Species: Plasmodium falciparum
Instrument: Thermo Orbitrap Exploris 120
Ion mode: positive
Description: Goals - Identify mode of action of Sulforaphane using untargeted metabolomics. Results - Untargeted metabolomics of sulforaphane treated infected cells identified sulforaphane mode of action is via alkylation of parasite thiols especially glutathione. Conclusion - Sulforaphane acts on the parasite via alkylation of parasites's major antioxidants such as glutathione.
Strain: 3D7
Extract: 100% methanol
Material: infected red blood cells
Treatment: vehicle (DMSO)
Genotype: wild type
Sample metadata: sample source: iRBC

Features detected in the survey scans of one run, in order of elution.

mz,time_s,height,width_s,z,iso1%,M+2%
389.132,723,5.0e5,12,-,-,-
186.912,723,4.5e5,5,-,-,-
226.905,723,2.8e5,4,-,-,-
180.105,723,2.3e5,29,-,-,-
278.081,723,2.3e5,8,-,-,-
502.251,724,9.8e5,12,-,-,-
285.145,724,4.0e5,9,-,-,-
333.151,724,2.6e5,49,-,-,-
257.153,724,2.6e5,34,-,-,-
212.102,724,4.5e5,35,-,-,-
285.743,724,4.4e5,39,-,-,-
212.090,724,4.1e5,8,-,-,-
213.095,724,3.8e5,8,-,-,-
227.169,724,3.8e5,42,-,-,-
340.750,724,3.0e5,15,-,-,-
118.061,724,2.6e5,11,-,-,-
113.107,725,7.9e5,256,-,-,-
318.203,725,4.2e5,13,-,-,-
212.089,725,3.0e5,20,-,-,-
100.112,726,6.2e5,69,-,-,-
760.423,726,3.2e5,27,3,73,-
340.748,726,2.9e5,36,-,-,-
88.039,726,2.7e5,9,-,-,-
144.982,728,1.6e6,25,-,-,-
338.902,728,3.2e5,8,-,-,-
298.097,728,2.5e5,16,-,-,-
324.059,729,5.7e5,12,-,-,-
556.838,729,3.8e5,9,-,-,-
228.173,729,3.6e5,65,-,-,-
447.068,730,1.7e6,12,1,11,-
146.980,730,8.6e5,65,-,-,-
240.925,730,6.7e5,12,-,-,-
270.083,730,6.6e5,17,-,-,-
684.483,730,2.9e5,6,-,-,-
774.774,730,2.5e5,9,-,-,-
350.049,730,2.3e5,10,-,-,-
458.861,731,7.7e5,10,-,-,-
578.820,731,4.8e5,11,-,-,-
676.797,731,4.1e5,9,-,-,-
340.247,732,6.7e5,17,-,-,-
720.761,732,3.2e5,10,-,-,-
796.756,732,2.7e5,10,-,-,-
480.843,733,1.1e6,13,-,-,-
360.884,733,7.5e5,12,-,-,-
262.140,733,5.1e5,12,-,-,-
818.737,733,2.9e5,8,-,-,-
916.714,733,2.2e5,5,-,-,-
382.866,734,2.1e6,15,-,-,-
600.802,734,1.1e6,12,-,-,-
508.003,734,7.2e5,15,-,-,-
698.779,734,4.3e5,8,-,-,-
212.102,734,2.2e5,14,-,-,-
464.335,734,1.5e6,34,-,-,-
622.784,734,8.3e5,10,-,-,-
502.825,734,8.2e5,14,-,-,-
537.166,734,5.7e5,11,-,-,-
279.093,734,3.4e5,18,-,-,-
840.720,734,2.2e5,8,-,-,-
186.912,735,8.0e5,4,-,-,-
742.742,735,4.3e5,8,-,-,-
644.766,735,4.2e5,6,-,-,-
234.145,735,2.8e5,15,-,-,-
862.701,735,2.4e5,7,-,-,-
404.848,736,7.2e5,8,-,-,-
524.807,736,4.2e5,7,-,-,-
348.140,736,3.7e5,12,-,-,-
764.725,736,2.8e5,5,-,-,-
786.706,736,2.4e5,5,-,-,-
699.256,736,2.3e5,78,-,-,-
546.788,736,2.2e5,6,-,-,-
284.889,737,1.0e6,8,-,-,-
306.871,737,7.8e5,9,-,-,-
426.830,737,4.6e5,8,-,-,-
621.384,737,4.3e5,17,1,39,-
744.083,738,1.2e6,13,1,23,-
448.812,738,3.3e5,7,-,-,-
164.930,739,1.5e6,16,-,-,-
464.836,739,7.3e5,41,2,48,-
285.241,740,1.2e6,64,-,-,-
328.853,740,4.5e5,7,-,-,-
372.545,740,4.4e5,12,-,-,-
703.500,741,2.1e6,97,1,19,-
186.912,741,1.7e6,15,-,-,-
266.897,741,1.0e6,17,-,-,-
130.159,741,5.9e5,56,-,-,-
78.056,741,4.5e5,10,-,-,-
204.922,741,3.1e5,19,-,-,-
412.835,741,2.5e5,7,-,-,-
72.081,742,1.8e6,33,-,-,-
226.904,742,1.4e6,20,-,-,-
332.869,742,4.4e5,20,-,-,-
158.165,742,2.7e5,34,-,-,-
438.859,742,2.7e5,7,-,-,-
544.824,742,2.5e5,10,-,-,-
460.841,743,3.2e5,16,-,-,-
409.316,743,2.4e5,20,-,-,-
74.096,744,2.0e6,5,-,-,-
352.755,744,3.4e5,34,-,-,-
482.823,744,3.2e5,14,-,-,-
204.134,744,2.8e5,15,-,-,-
584.089,744,2.6e5,9,-,-,-
690.806,744,2.3e5,14,-,-,-
475.348,745,3.8e5,39,-,-,-
589.045,745,3.1e5,11,-,-,-
77.944,746,1.2e6,91,-,-,-
475.827,746,6.3e5,24,-,-,-
78.056,746,4.7e5,5,-,-,-
180.105,746,2.3e5,33,-,-,-
405.236,747,2.4e5,15,-,-,-
611.026,749,2.5e5,13,-,-,-
74.096,750,2.0e6,8,-,-,-
404.233,750,1.9e6,73,-,-,-
78.056,750,4.6e5,14,-,-,-
424.250,750,3.2e5,72,-,-,-
279.686,751,1.3e6,20,2,29,-
478.334,751,2.6e5,23,-,-,-
374.156,759,8.7e5,12,1,19,-
74.096,764,1.5e6,13,-,-,-
78.056,765,3.5e5,12,-,-,-
906.776,766,7.7e5,38,-,-,-
342.886,766,2.5e5,22,-,-,-
884.795,767,9.4e5,33,-,-,-
822.794,767,7.5e5,35,1,16,-
613.159,767,6.3e5,15,1,26,-
749.803,767,2.5e5,25,-,-,-
769.812,768,3.5e5,32,-,-,-
764.739,768,3.0e5,28,-,-,-
570.847,769,1.9e6,31,1,8,6
548.865,769,1.6e6,35,-,-,-
508.847,769,1.4e6,33,-,-,-
716.830,769,1.3e6,34,-,-,-
250.161,769,8.4e5,69,-,-,-
398.885,769,4.8e5,29,-,-,-
276.915,769,4.7e5,28,-,-,-
1030.778,769,2.8e5,16,-,-,-
447.850,769,2.3e5,29,-,-,-
486.865,770,2.3e6,33,1,7,-
252.928,770,2.1e6,36,-,-,-
632.848,770,1.5e6,35,-,-,-
654.830,770,1.5e6,30,1,11,-
358.893,770,1.4e6,33,-,-,-
614.811,770,9.8e5,33,-,-,-
968.778,770,6.0e5,36,1,18,-
610.866,770,5.8e5,32,-,-,-
420.867,770,4.0e5,33,-,-,-
844.776,770,3.4e5,18,-,-,-
296.918,771,1.6e6,37,-,-,-
332.057,771,5.6e5,36,-,-,-
782.776,771,4.1e5,36,-,-,-
468.708,771,3.3e5,46,2,45,-
274.936,771,2.8e5,28,-,-,-
212.936,771,2.8e5,41,-,-,-
698.768,771,2.7e5,33,-,-,-
526.883,772,2.0e6,32,-,-,-
426.215,772,1.4e6,51,1,13,-
380.901,772,1.1e6,36,-,-,-
592.804,772,6.9e5,33,-,-,-
658.775,772,6.6e5,34,-,-,-
694.848,772,6.3e5,32,-,-,-
128.950,772,4.9e5,26,-,-,-
778.831,772,4.8e5,29,-,-,-
723.476,772,4.1e5,50,1,49,-
853.794,772,4.1e5,18,-,-,-
479.197,772,3.4e5,42,-,-,-
354.895,772,2.5e5,26,-,-,-
274.900,772,2.2e5,23,-,-,-
208.939,773,2.1e6,36,-,-,-
477.332,773,2.0e6,82,-,-,-
464.883,773,1.5e6,36,1,7,-
592.829,773,1.2e6,36,-,-,-
212.033,773,7.0e5,36,-,-,-
760.794,773,4.6e5,26,-,-,-
990.759,773,3.8e5,39,1,22,-
758.822,773,3.2e5,24,-,-,-
811.803,773,2.9e5,44,-,-,-
926.786,773,2.6e5,16,-,-,-
552.811,774,1.9e6,35,1,9,-
530.829,774,1.2e6,31,-,-,-
676.812,774,1.1e6,36,-,-,-
738.812,774,8.1e5,36,-,-,-
314.903,774,8.1e5,37,-,-,-
698.794,774,7.6e5,37,-,-,-
468.206,774,6.9e5,49,1,21,-
484.277,774,5.6e5,17,-,-,-
720.775,774,4.2e5,34,-,-,-
727.821,774,2.9e5,31,-,-,-
833.785,774,2.7e5,15,-,-,-
826.740,774,2.2e5,28,-,-,-
959.758,774,2.2e5,8,-,-,-
486.839,775,2.1e6,35,-,-,-
636.793,775,8.2e5,33,-,-,-
804.758,775,3.2e5,31,-,-,-
261.131,775,2.6e5,69,-,-,-
381.878,775,2.3e5,29,-,-,-
742.758,775,2.3e5,10,-,-,-
74.096,776,1.5e6,5,-,-,-
243.144,776,9.8e5,13,-,-,-
130.958,776,3.3e5,35,-,-,-
895.785,776,3.2e5,50,-,-,-
864.785,776,3.0e5,36,-,-,-
842.803,776,2.8e5,30,-,-,-
780.803,776,2.5e5,51,-,-,-
358.919,776,2.3e5,33,-,-,-
234.925,776,2.2e5,22,-,-,-
928.758,777,3.4e5,19,-,-,-
234.910,777,3.0e5,25,-,-,-
875.776,777,2.5e5,26,-,-,-
415.725,778,1.2e6,57,-,-,-
800.812,778,1.0e6,36,-,-,-
426.716,778,6.2e5,50,-,-,-
74.096,780,1.3e6,8,-,-,-
791.794,780,2.3e5,26,-,-,-
475.348,781,3.9e5,37,-,-,-
948.768,782,2.9e5,16,-,-,-
475.344,785,3.2e5,79,-,-,-
81.045,786,9.6e5,92,-,-,-
217.104,786,2.8e5,68,-,-,-
423.247,786,1.2e6,76,-,-,-
203.053,786,4.1e5,12,-,-,-
373.734,787,1.2e6,68,-,-,-
802.785,787,2.3e5,4,-,-,-
475.308,789,3.7e5,15,-,-,-
404.734,790,8.0e5,67,-,-,-
486.317,791,2.5e5,10,-,-,-
363.245,792,3.0e5,45,-,-,-
166.089,793,1.4e6,30,-,-,-
78.056,793,4.0e5,21,-,-,-
118.086,794,1.7e6,36,-,-,-
118.086,798,1.9e6,12,-,-,-
979.768,798,2.7e5,65,-,-,-
304.162,798,2.5e5,11,-,-,-
362.743,800,1.2e6,49,-,-,-
321.700,801,9.4e5,25,-,-,-
635.399,801,4.3e5,93,-,-,-
78.056,801,4.0e5,35,-,-,-
937.777,801,2.8e5,17,-,-,-
166.089,802,1.7e6,11,-,-,-
322.202,805,3.6e5,15,-,-,-
424.279,807,2.4e5,11,-,-,-
227.185,807,2.1e5,17,-,-,-
74.096,807,1.8e6,10,-,-,-
144.982,807,1.7e6,6,-,-,-
227.677,808,6.8e5,10,-,-,-
352.254,809,2.3e6,38,-,-,-
917.767,810,2.3e5,5,-,-,-
352.755,811,4.3e5,30,-,-,-
360.256,814,4.2e5,48,-,-,-
75.502,815,1.7e6,5,-,-,-
613.182,815,2.6e5,45,-,-,-
166.089,816,2.0e6,11,-,-,-
188.116,816,5.4e5,11,2,28,-
227.168,816,3.3e5,33,-,-,-
465.337,817,2.6e5,37,-,-,-
497.337,817,2.5e5,31,-,-,-
74.096,818,2.2e6,12,-,-,-
279.093,819,3.2e5,15,-,-,-
276.196,820,9.7e5,58,-,-,-
209.165,820,6.7e5,62,-,-,-
340.747,820,2.9e5,18,-,-,-
180.105,820,2.7e5,83,-,-,-
266.897,821,3.1e5,20,-,-,-
369.239,821,2.2e5,16,-,-,-
453.360,822,8.3e5,47,-,-,-
227.181,822,4.1e5,18,-,-,-
606.085,822,3.0e5,6,-,-,-
265.886,822,2.8e5,33,-,-,-
340.241,823,3.4e5,33,-,-,-
453.317,823,3.0e5,26,-,-,-
74.096,824,1.8e6,5,-,-,-
636.402,824,2.7e5,10,-,-,-
227.183,825,4.0e5,50,-,-,-
270.885,825,3.1e5,17,-,-,-
356.076,827,5.6e5,11,-,-,-
102.128,827,4.8e5,29,-,-,-
226.904,827,4.6e5,19,-,-,-
627.433,827,4.1e5,63,1,38,-
679.550,827,3.4e5,27,-,-,-
340.774,827,3.1e5,20,-,-,-
164.930,827,2.6e5,20,-,-,-
376.849,827,2.3e5,11,-,-,-
227.677,828,9.5e5,50,-,-,-
349.767,828,8.0e5,49,-,-,-
389.256,828,5.0e5,63,-,-,-
130.159,828,4.0e5,60,-,-,-
697.523,828,3.5e5,66,-,-,-
342.265,828,2.4e5,47,-,-,-
340.285,828,2.3e5,14,-,-,-
310.878,829,4.5e5,15,-,-,-
340.277,829,4.3e5,49,-,-,-
227.168,829,4.1e5,16,-,-,-
453.371,829,3.8e5,59,-,-,-
186.912,829,3.7e5,20,-,-,-
213.178,829,2.3e5,39,-,-,-
340.246,830,8.8e5,24,2,44,-
206.653,830,4.1e5,6,-,-,-
327.682,831,2.6e5,27,-,-,-
314.220,832,2.5e5,20,-,-,-
402.268,833,8.2e5,73,1,14,-
204.913,833,6.2e5,17,-,-,-
122.081,833,4.3e5,34,-,-,-
398.827,833,3.0e5,51,-,-,-
780.065,833,2.4e5,12,-,-,-
952.410,833,2.2e5,10,-,-,-
89.071,834,1.5e6,37,-,-,-
456.353,834,4.8e5,58,-,-,-
778.063,834,4.5e5,6,-,-,-
371.265,834,4.0e5,70,-,-,-
215.175,834,3.5e5,62,-,-,-
356.254,834,2.5e5,47,-,-,-
284.879,834,2.5e5,11,-,-,-
340.237,834,2.2e5,24,-,-,-
74.096,835,1.9e6,6,-,-,-
696.538,835,1.6e6,44,1,31,-
453.323,835,8.3e5,79,-,-,-
779.792,835,5.7e5,7,-,-,-
679.473,835,4.2e5,96,1,32,-
621.384,835,4.1e5,37,-,-,-
857.570,835,3.6e5,7,-,-,-
659.979,835,3.1e5,7,-,-,-
307.212,835,3.1e5,44,-,-,-
348.773,835,2.7e5,42,-,-,-
284.870,835,2.5e5,7,-,-,-
472.376,835,2.2e5,66,-,-,-
285.241,836,2.1e6,73,-,-,-
418.291,836,1.1e6,26,-,-,-
499.405,836,9.4e5,38,-,-,-
164.920,836,4.7e5,10,-,-,-
142.939,836,4.5e5,10,-,-,-
262.888,836,4.1e5,8,-,-,-
566.428,836,2.8e5,22,-,-,-
778.609,836,2.2e5,6,-,-,-
714.727,837,1.9e6,16,-,-,-
714.476,837,9.9e5,11,2,82,-
659.747,837,5.1e5,6,-,-,-
659.671,837,2.3e5,12,-,-,-
715.060,838,5.6e5,8,-,-,-
716.474,838,2.3e5,14,-,-,-
341.764,839,1.7e6,50,-,-,-
779.701,839,8.0e5,11,-,-,-
398.325,839,5.6e5,57,-,-,-
659.825,839,4.8e5,15,-,-,-
778.336,839,4.8e5,8,-,-,-
308.091,839,4.4e5,34,-,-,-
659.902,839,4.3e5,10,-,-,-
857.169,839,4.0e5,8,-,-,-
446.323,839,2.4e5,47,-,-,-
769.243,839,2.3e5,13,-,-,-
716.558,839,2.2e5,15,-,-,-
400.244,839,2.2e5,48,-,-,-
349.265,840,1.9e6,42,1,10,-
613.417,840,1.8e6,120,1,36,8
724.570,840,1.7e6,29,1,40,14
714.810,840,1.5e6,11,-,-,-
714.893,840,1.4e6,15,-,-,-
432.307,840,1.3e6,41,1,26,-
156.077,840,1.1e6,31,-,-,-
779.791,840,1.0e6,8,-,-,-
75.613,840,1.0e6,98,-,-,-
104.071,840,9.2e5,51,-,-,-
89.107,840,8.4e5,44,-,-,-
340.273,840,7.8e5,55,2,41,-
285.743,840,7.7e5,41,-,-,-
272.233,840,5.8e5,43,-,-,-
616.177,840,4.1e5,45,-,-,-
857.370,840,4.0e5,17,-,-,-
228.173,840,4.0e5,51,-,-,-
475.873,840,3.5e5,17,-,-,-
714.309,840,3.1e5,6,-,-,-
658.669,840,2.9e5,6,-,-,-
343.307,840,2.6e5,29,-,-,-
375.239,840,2.6e5,35,-,-,-
432.281,840,2.4e5,7,-,-,-
471.374,841,1.3e6,86,-,-,-
779.610,841,9.4e5,16,-,-,-
372.249,841,5.8e5,49,-,-,-
713.641,841,4.4e5,15,-,-,-
227.183,841,3.8e5,18,-,-,-
715.144,841,3.3e5,11,-,-,-
180.894,841,3.1e5,8,-,-,-
226.180,841,2.3e5,31,-,-,-
419.295,841,2.2e5,20,-,-,-
714.643,842,1.6e6,14,-,-,-
779.883,842,6.6e5,7,-,-,-
713.475,842,5.3e5,8,-,-,-
714.393,842,5.3e5,10,-,-,-
857.270,842,4.3e5,6,-,-,-
713.225,842,2.9e5,7,3,148,-
355.223,842,2.9e5,41,-,-,-
714.559,842,1.2e6,14,-,-,-
779.519,842,8.4e5,16,-,-,-
144.927,842,4.0e5,9,-,-,-
778.245,842,3.9e5,26,-,-,-
715.227,842,2.5e5,21,-,-,-
340.246,843,9.0e5,20,2,35,-
713.725,843,4.1e5,8,-,-,-
857.670,843,3.8e5,5,-,-,-
679.542,843,2.6e5,11,-,-,-
599.402,844,1.7e6,43,-,-,-
779.427,844,1.1e6,7,-,-,-
779.336,844,7.5e5,8,-,-,-
